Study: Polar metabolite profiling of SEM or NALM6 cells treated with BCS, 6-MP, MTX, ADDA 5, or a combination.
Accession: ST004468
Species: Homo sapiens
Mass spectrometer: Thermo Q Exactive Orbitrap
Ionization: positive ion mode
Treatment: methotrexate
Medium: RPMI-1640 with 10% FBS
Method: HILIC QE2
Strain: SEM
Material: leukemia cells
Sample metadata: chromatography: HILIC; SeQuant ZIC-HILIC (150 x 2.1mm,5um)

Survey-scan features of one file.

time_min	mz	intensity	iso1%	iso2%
2.19	140.082	9.4e6	-	-
2.19	101.035	1.8e6	-	-
2.19	180.175	1.6e6	-	-
2.21	244.190	4.5e6	11	-
2.21	228.196	1.9e6	11	-
2.26	348.064	5.2e6	17	4
2.26	459.068	3.4e6	22	-
2.26	122.096	1.6e6	-	-
2.29	212.165	2.9e6	12	-
2.34	283.175	2.5e6	-	-
2.34	300.201	1.7e6	-	-
2.36	238.082	7.4e6	-	-
2.36	222.032	1.5e6	-	-
2.39	85.076	1.9e7	-	-
2.39	192.160	9.1e6	9	-
2.39	336.065	3.4e6	-	-
2.39	325.103	2.7e6	14	-
2.39	445.052	1.9e6	-	-
2.39	432.086	1.8e6	-	-
2.39	460.082	1.7e6	-	-
2.41	239.066	6.2e7	-	-
2.41	195.077	9.1e6	9	-
2.41	133.076	2.5e6	-	-
2.48	195.123	3.6e6	10	-
2.53	167.082	7.0e7	9	-
2.53	149.071	1.3e7	9	-
2.53	121.076	6.6e6	8	-
2.53	787.603	3.5e6	-	-
2.53	100.063	2.1e6	-	-
2.53	85.040	2.0e6	-	-
2.53	136.063	1.9e6	-	-
2.53	111.067	1.8e6	-	-
2.53	99.079	1.6e6	-	-
2.58	139.074	1.5e6	-	-
2.61	167.082	4.4e7	-	-
2.66	126.103	5.4e6	-	-
2.73	95.060	1.9e6	-	-
2.76	98.071	5.3e7	4	-
2.76	85.076	3.4e7	-	-
2.76	101.071	1.1e7	5	-
